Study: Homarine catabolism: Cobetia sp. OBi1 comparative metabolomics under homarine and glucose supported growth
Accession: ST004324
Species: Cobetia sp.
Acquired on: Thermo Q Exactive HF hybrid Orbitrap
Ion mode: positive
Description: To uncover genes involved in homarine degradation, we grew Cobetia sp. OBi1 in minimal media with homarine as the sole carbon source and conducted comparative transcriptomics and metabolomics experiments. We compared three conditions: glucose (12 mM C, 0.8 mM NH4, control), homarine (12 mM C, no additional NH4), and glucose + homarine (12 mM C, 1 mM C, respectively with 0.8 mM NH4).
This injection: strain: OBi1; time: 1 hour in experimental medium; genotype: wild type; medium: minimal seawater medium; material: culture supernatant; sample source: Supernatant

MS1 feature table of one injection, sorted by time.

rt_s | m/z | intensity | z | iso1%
363 | 288.290 | 5.2e4 | - | -
363 | 186.186 | 4.6e4 | - | -
363 | 384.359 | 3.7e4 | - | -
363 | 65.027 | 3.6e4 | - | -
363 | 117.103 | 3.3e4 | - | -
364 | 230.140 | 4.4e4 | - | -
364 | 99.092 | 4.1e4 | - | -
364 | 126.092 | 2.9e4 | - | -
365 | 358.202 | 6.9e4 | - | -
365 | 166.098 | 6.3e4 | - | -
365 | 520.356 | 5.2e4 | - | -
365 | 256.264 | 4.9e4 | - | -
365 | 273.254 | 3.9e4 | - | -
365 | 82.053 | 3.8e4 | - | -
365 | 246.243 | 3.7e4 | - | -
365 | 343.155 | 3.3e4 | - | -
365 | 261.955 | 3.2e4 | - | -
365 | 324.077 | 1.6e5 | - | -
365 | 122.097 | 6.3e4 | - | -
365 | 383.114 | 4.8e4 | - | -
365 | 148.087 | 4.6e4 | - | -
365 | 708.512 | 4.1e4 | - | -
366 | 358.130 | 4.2e4 | - | -
366 | 89.072 | 2.9e4 | - | -
366 | 227.396 | 2.6e4 | - | -
366 | 72.045 | 2.3e4 | - | -
367 | 229.200 | 2.7e4 | - | -
367 | 164.108 | 1.8e4 | - | -
368 | 153.077 | 2.8e4 | - | -
368 | 286.213 | 2.6e4 | - | -
368 | 138.092 | 2.5e4 | - | -
368 | 198.149 | 2.4e4 | - | -
368 | 158.097 | 2.4e4 | - | -
368 | 177.114 | 2.2e4 | - | -
368 | 198.113 | 2.1e4 | - | -
369 | 475.298 | 3.1e4 | - | -
369 | 148.040 | 1.8e4 | - | -
369 | 156.077 | 1.8e4 | - | -
370 | 132.066 | 4.7e4 | - | -
370 | 162.103 | 2.4e4 | - | -
370 | 239.149 | 2.0e4 | - | -
371 | 136.076 | 2.1e4 | - | -
371 | 190.061 | 2.1e4 | - | -
371 | 359.205 | 2.0e4 | - | -
372 | 313.144 | 8.9e4 | - | -
372 | 159.149 | 4.8e4 | - | -
372 | 355.935 | 3.4e4 | - | -
372 | 226.054 | 3.3e4 | - | -
372 | 160.133 | 3.1e4 | - | -
372 | 150.103 | 3.1e4 | - | -
372 | 134.097 | 2.9e4 | - | -
372 | 166.087 | 2.8e4 | - | -
372 | 156.139 | 2.4e4 | - | -
372 | 101.080 | 2.4e4 | - | -
372 | 216.124 | 2.0e4 | - | -
372 | 406.057 | 1.9e4 | - | -
373 | 86.061 | 1.5e5 | - | -
373 | 369.135 | 7.3e4 | - | -
373 | 338.057 | 6.9e4 | - | -
373 | 105.045 | 6.0e4 | - | -
373 | 89.080 | 5.8e4 | - | -
373 | 126.078 | 3.2e4 | - | -
373 | 709.516 | 2.5e4 | - | -
373 | 397.166 | 2.3e4 | - | -
373 | 344.299 | 2.2e4 | - | -
373 | 159.031 | 2.1e4 | - | -
373 | 113.060 | 2.1e4 | - | -
373 | 117.066 | 1.9e4 | - | -
374 | 101.108 | 4.1e4 | - | -
374 | 312.230 | 3.4e4 | - | -
374 | 323.057 | 3.1e4 | - | -
374 | 133.064 | 2.9e4 | - | -
374 | 269.057 | 2.8e4 | - | -
374 | 155.082 | 2.2e4 | - | -
374 | 175.098 | 2.2e4 | - | -
374 | 306.182 | 2.1e4 | - | -
375 | 96.081 | 1.5e5 | - | -
375 | 188.092 | 1.1e5 | - | -
375 | 202.217 | 2.7e4 | - | -
375 | 208.170 | 2.7e4 | - | -
375 | 138.477 | 2.5e4 | - | -
375 | 318.301 | 2.2e4 | - | -
375 | 213.160 | 2.2e4 | - | -
375 | 155.118 | 1.9e4 | - | -
375 | 84.045 | 1.9e4 | - | -
376 | 154.098 | 2.2e4 | - | -
377 | 127.123 | 2.5e4 | - | -
377 | 358.234 | 2.5e4 | - | -
377 | 156.102 | 2.4e4 | - | -
378 | 188.071 | 2.7e4 | - | -
378 | 199.049 | 2.3e4 | - | -
378 | 128.107 | 2.2e4 | - | -
379 | 536.166 | 2.1e4 | - | -
379 | 203.101 | 2.0e4 | - | -
379 | 120.081 | 2.0e4 | - | -
379 | 343.296 | 9.4e4 | - | -
379 | 178.058 | 3.0e4 | - | -
379 | 141.102 | 1.9e4 | - | -
379 | 340.349 | 1.9e4 | - | -
380 | 297.050 | 1.2e5 | - | -
380 | 144.066 | 1.1e5 | - | -
380 | 125.091 | 4.7e4 | - | -
380 | 140.054 | 4.3e4 | - | -
380 | 282.031 | 2.4e4 | - | -
380 | 125.043 | 1.9e4 | - | -
380 | 181.061 | 1.9e4 | - | -
380 | 192.139 | 1.8e4 | - | -
381 | 115.123 | 2.0e5 | 1 | 9
381 | 86.061 | 1.5e5 | - | -
381 | 126.055 | 1.5e5 | - | -
381 | 134.118 | 1.4e5 | - | -
381 | 449.338 | 4.2e4 | - | -
381 | 149.071 | 3.4e4 | - | -
381 | 193.134 | 3.1e4 | - | -
381 | 176.092 | 1.9e4 | - | -
382 | 405.054 | 7.9e4 | - | -
382 | 287.008 | 5.8e4 | - | -
382 | 398.126 | 2.6e4 | - | -
382 | 275.278 | 2.6e4 | - | -
383 | 182.104 | 4.1e4 | - | -
383 | 103.051 | 3.1e4 | - | -
383 | 167.107 | 2.1e4 | - | -
383 | 231.040 | 2.0e4 | - | -
384 | 125.071 | 1.6e5 | - | -
384 | 105.045 | 8.7e4 | - | -
384 | 177.114 | 2.1e4 | - | -
384 | 179.064 | 2.0e4 | - | -
385 | 125.082 | 1.9e5 | - | -
385 | 75.056 | 9.3e4 | - | -
385 | 279.160 | 3.1e4 | - | -
385 | 153.102 | 2.1e4 | - | -
385 | 377.144 | 1.9e4 | - | -
386 | 88.051 | 4.5e4 | - | -
386 | 258.280 | 2.8e4 | - | -
386 | 316.285 | 2.7e4 | - | -
386 | 210.124 | 2.4e4 | - | -
386 | 126.092 | 2.1e4 | - | -
387 | 334.311 | 2.0e4 | - | -
388 | 297.192 | 2.0e4 | - | -
388 | 187.127 | 1.9e4 | - | -
389 | 354.099 | 1.9e5 | - | -
389 | 115.051 | 2.0e4 | - | -
390 | 106.087 | 1.6e5 | - | -
390 | 229.200 | 2.7e4 | - | -
390 | 314.147 | 2.3e4 | - | -
391 | 202.061 | 3.1e4 | - | -
392 | 158.093 | 4.2e4 | - | -
392 | 185.165 | 3.6e4 | - | -
392 | 133.064 | 2.5e4 | - | -
392 | 318.301 | 2.1e4 | - | -
393 | 234.186 | 3.1e4 | - | -
393 | 141.984 | 2.9e4 | - | -
393 | 247.167 | 2.9e4 | - | -
393 | 158.118 | 2.5e4 | - | -
393 | 115.095 | 2.3e4 | - | -
394 | 98.061 | 3.2e4 | - | -
394 | 235.081 | 3.1e4 | - | -
394 | 391.961 | 2.6e4 | - | -
395 | 144.077 | 1.6e5 | - | -
395 | 107.967 | 2.3e4 | - | -
395 | 140.071 | 2.2e4 | - | -
395 | 188.966 | 1.8e4 | - | -
396 | 141.139 | 4.0e4 | - | -
396 | 352.260 | 1.8e4 | - | -
397 | 230.248 | 1.2e5 | - | -
397 | 244.264 | 4.3e4 | - | -
397 | 323.057 | 2.4e4 | - | -
397 | 62.983 | 2.4e4 | - | -
397 | 174.113 | 2.0e4 | - | -
398 | 86.061 | 1.8e5 | - | -
398 | 294.952 | 3.8e4 | - | -
399 | 70.066 | 2.1e5 | - | -
399 | 106.087 | 1.7e5 | - | -
399 | 89.108 | 1.1e5 | - | -
399 | 220.170 | 2.1e4 | - | -
399 | 127.123 | 2.0e4 | - | -
399 | 202.108 | 1.8e4 | - | -
399 | 272.970 | 1.3e5 | - | -
399 | 144.102 | 7.9e4 | - | -
399 | 163.116 | 2.8e4 | - | -
400 | 109.102 | 2.5e4 | - | -
400 | 135.077 | 2.2e4 | - | -
402 | 115.123 | 1.8e5 | - | -
402 | 153.066 | 3.4e4 | - | -
402 | 75.056 | 1.3e5 | - | -
402 | 421.048 | 1.8e4 | - | -
403 | 186.953 | 2.8e4 | - | -
403 | 90.056 | 2.7e4 | - | -
403 | 396.917 | 2.0e4 | - | -
403 | 709.515 | 1.9e4 | - | -
403 | 219.048 | 1.9e4 | - | -
403 | 120.081 | 1.8e4 | - | -
404 | 261.121 | 4.8e4 | - | -
404 | 112.096 | 3.7e4 | - | -
404 | 204.124 | 2.3e4 | - | -
404 | 93.058 | 2.2e4 | - | -
404 | 310.926 | 2.1e4 | - | -
404 | 335.979 | 1.9e4 | - | -
404 | 340.349 | 1.9e4 | - | -
404 | 133.134 | 1.8e4 | - | -
405 | 84.058 | 2.5e4 | - | -
405 | 400.888 | 2.5e4 | - | -
405 | 159.031 | 2.3e4 | - | -
405 | 171.138 | 1.8e4 | - | -
406 | 193.095 | 2.3e4 | - | -
406 | 84.045 | 1.9e4 | - | -
406 | 208.935 | 1.9e4 | - | -
407 | 128.954 | 3.2e4 | - | -
407 | 147.081 | 2.4e4 | - | -
407 | 180.066 | 2.0e4 | - | -
407 | 76.076 | 1.8e4 | - | -
408 | 100.088 | 2.2e4 | - | -
408 | 180.102 | 1.9e4 | - | -
409 | 214.984 | 3.1e4 | - | -
410 | 115.123 | 1.7e5 | 1 | 11
410 | 272.143 | 1.9e4 | - | -
412 | 97.065 | 2.0e4 | - | -
412 | 132.066 | 1.9e4 | - | -
413 | 112.062 | 1.2e5 | - | -
413 | 125.108 | 7.4e4 | - | -
413 | 315.301 | 6.8e4 | - | -
413 | 120.056 | 3.7e4 | - | -
413 | 123.085 | 3.5e4 | - | -
413 | 259.997 | 2.7e4 | - | -
413 | 213.124 | 2.2e4 | - | -
413 | 420.215 | 2.1e4 | - | -
413 | 170.027 | 2.1e4 | - | -
413 | 160.097 | 2.1e4 | - | -
413 | 156.077 | 1.9e4 | - | -
414 | 250.051 | 6.2e4 | - | -
414 | 217.108 | 2.9e4 | - | -
414 | 140.107 | 2.4e4 | - | -
414 | 154.087 | 2.3e4 | - | -
414 | 377.054 | 2.3e4 | - | -
414 | 113.046 | 2.2e4 | - | -
414 | 166.065 | 2.2e4 | - | -
414 | 314.148 | 2.1e4 | - | -
415 | 218.970 | 3.4e4 | - | -
415 | 226.211 | 2.3e4 | - | -
415 | 416.374 | 2.2e4 | - | -
415 | 68.050 | 2.1e4 | - | -
416 | 60.058 | 8.3e4 | - | -
416 | 139.030 | 6.1e4 | - | -
416 | 299.044 | 3.6e4 | - | -
417 | 131.118 | 1.0e5 | - | -
417 | 340.084 | 3.9e4 | - | -
417 | 131.082 | 2.0e4 | - | -
417 | 246.243 | 3.9e4 | - | -
417 | 231.252 | 2.5e4 | - | -
418 | 118.052 | 1.6e5 | - | -
418 | 472.177 | 7.7e4 | - | -
418 | 137.071 | 3.6e4 | - | -
418 | 172.097 | 3.0e4 | - | -
418 | 157.170 | 2.2e4 | - | -
419 | 128.076 | 5.3e4 | - | -
419 | 129.103 | 2.6e4 | - | -
419 | 126.092 | 2.2e4 | - | -
420 | 112.051 | 9.7e4 | - | -
420 | 365.172 | 8.1e4 | - | -
420 | 175.102 | 7.2e4 | - | -
420 | 184.181 | 5.5e4 | - | -
420 | 228.233 | 5.3e4 | - | -
420 | 428.207 | 5.1e4 | - | -
420 | 521.170 | 4.8e4 | - | -
420 | 409.212 | 4.2e4 | - | -
420 | 99.025 | 3.9e4 | - | -
420 | 184.189 | 3.7e4 | - | -
420 | 151.087 | 3.1e4 | - | -
420 | 710.275 | 3.1e4 | - | -
420 | 164.137 | 2.8e4 | - | -
420 | 100.087 | 2.7e4 | - | -
420 | 759.267 | 2.6e4 | - | -
420 | 85.052 | 2.4e4 | - | -
421 | 116.052 | 1.9e5 | - | -
421 | 119.053 | 1.4e5 | - | -
421 | 212.074 | 8.6e4 | - | -
421 | 327.206 | 7.3e4 | - | -
421 | 715.304 | 6.6e4 | - | -
421 | 136.022 | 5.5e4 | - | -
421 | 349.166 | 4.8e4 | - | -
421 | 411.990 | 3.9e4 | - | -
421 | 241.060 | 3.5e4 | - | -
421 | 377.129 | 2.5e4 | - | -
422 | 102.092 | 2.0e5 | - | -
422 | 302.115 | 1.6e5 | - | -
422 | 515.162 | 1.6e5 | - | -
422 | 241.155 | 7.6e4 | - | -
422 | 329.280 | 6.3e4 | - | -
422 | 152.071 | 4.8e4 | - | -
422 | 238.150 | 4.2e4 | - | -
422 | 99.038 | 3.7e4 | - | -
422 | 170.118 | 3.7e4 | - | -
422 | 129.077 | 2.5e4 | - | -
422 | 102.034 | 2.5e4 | - | -
423 | 300.159 | 2.0e5 | - | -
423 | 312.195 | 1.3e5 | - | -
423 | 326.175 | 1.2e5 | - | -
423 | 191.139 | 8.9e4 | - | -
423 | 182.165 | 8.6e4 | - | -
423 | 106.053 | 6.8e4 | - | -
423 | 258.040 | 5.8e4 | - | -
423 | 240.069 | 5.2e4 | - | -
423 | 473.265 | 4.1e4 | - | -
423 | 256.072 | 3.6e4 | - | -
423 | 153.102 | 2.3e4 | - | -
424 | 129.066 | 8.3e4 | - | -
424 | 299.155 | 6.8e4 | - | -
424 | 695.168 | 6.1e4 | - | -
424 | 382.176 | 5.6e4 | - | -
424 | 158.081 | 4.2e4 | - | -
424 | 229.073 | 2.7e4 | - | -
424 | 101.080 | 2.6e4 | - | -
424 | 128.107 | 2.3e4 | - | -
425 | 111.045 | 1.4e5 | - | -
425 | 225.208 | 1.4e5 | - | -
425 | 190.069 | 7.8e4 | - | -
425 | 151.050 | 7.7e4 | - | -
425 | 123.056 | 6.7e4 | - | -
425 | 233.112 | 5.9e4 | - | -
425 | 199.085 | 4.6e4 | - | -
425 | 84.081 | 3.8e4 | - | -
425 | 172.153 | 3.4e4 | - | -
425 | 152.038 | 3.3e4 | - | -
425 | 317.084 | 3.2e4 | - | -
426 | 164.046 | 3.7e4 | - | -
427 | 127.051 | 1.5e5 | - | -
427 | 60.058 | 1.3e5 | - | -
427 | 213.124 | 5.5e4 | - | -
427 | 178.108 | 3.4e4 | - | -
427 | 167.093 | 3.3e4 | - | -
427 | 132.066 | 3.2e4 | - | -
427 | 126.055 | 8.3e4 | - | -
427 | 82.066 | 4.9e4 | - | -
427 | 242.113 | 3.6e4 | - | -
427 | 101.108 | 2.9e4 | - | -
428 | 217.061 | 1.1e5 | - | -
428 | 109.040 | 7.7e4 | - | -
428 | 163.076 | 6.7e4 | - | -
428 | 212.074 | 6.6e4 | - | -
428 | 242.045 | 5.0e4 | - | -
428 | 291.112 | 5.0e4 | - | -
428 | 211.108 | 3.9e4 | - | -
428 | 115.087 | 3.6e4 | - | -
429 | 227.397 | 5.8e4 | - | -
429 | 257.153 | 4.0e4 | - | -
430 | 140.059 | 6.7e4 | - | -
430 | 94.029 | 6.4e4 | - | -
430 | 155.045 | 6.3e4 | - | -
430 | 133.064 | 4.3e4 | - | -
430 | 195.123 | 3.7e4 | - | -
430 | 104.037 | 3.6e4 | - | -
430 | 140.071 | 2.8e4 | - | -
431 | 144.066 | 8.0e4 | - | -
431 | 86.097 | 7.1e4 | - | -
431 | 218.970 | 5.6e4 | - | -
431 | 215.045 | 5.0e4 | - | -
431 | 104.969 | 4.5e4 | - | -
431 | 123.081 | 4.4e4 | - | -
431 | 140.082 | 4.3e4 | - | -
431 | 226.054 | 3.4e4 | - | -
432 | 196.028 | 9.2e4 | - | -
432 | 141.066 | 8.9e4 | - | -
432 | 336.326 | 6.5e4 | - | -
432 | 231.040 | 5.7e4 | - | -
432 | 268.155 | 5.6e4 | - | -
432 | 339.182 | 4.9e4 | - | -
432 | 216.113 | 4.8e4 | - | -
432 | 134.072 | 3.6e4 | - | -
432 | 252.144 | 3.3e4 | - | -
432 | 107.071 | 2.7e4 | - | -
433 | 216.066 | 2.0e5 | - | -
433 | 111.067 | 1.6e5 | - | -
433 | 119.069 | 1.4e5 | - | -
433 | 165.988 | 1.2e5 | - | -
433 | 162.076 | 8.2e4 | - | -
433 | 115.051 | 8.2e4 | - | -
433 | 96.056 | 6.3e4 | - | -
433 | 210.197 | 5.3e4 | - | -
433 | 244.118 | 4.9e4 | - | -
433 | 215.088 | 4.7e4 | - | -
433 | 199.127 | 4.7e4 | - | -
433 | 128.082 | 3.7e4 | - | -
433 | 85.040 | 3.6e4 | - | -
434 | 185.067 | 1.4e5 | - | -
434 | 457.069 | 7.5e4 | - | -
434 | 227.399 | 6.5e4 | - | -
434 | 432.239 | 5.7e4 | - | -
434 | 187.144 | 4.7e4 | - | -
434 | 217.089 | 4.5e4 | - | -
434 | 100.087 | 3.7e4 | - | -
435 | 119.992 | 1.6e5 | - | -
435 | 233.056 | 9.0e4 | - | -
435 | 136.051 | 6.8e4 | - | -
435 | 139.087 | 3.0e4 | - | -
435 | 114.067 | 2.9e4 | - | -
436 | 312.041 | 8.0e4 | - | -
436 | 126.067 | 9.4e4 | - | -
436 | 285.201 | 3.8e4 | - | -
436 | 136.062 | 3.3e4 | - | -
437 | 239.065 | 2.0e5 | - | -
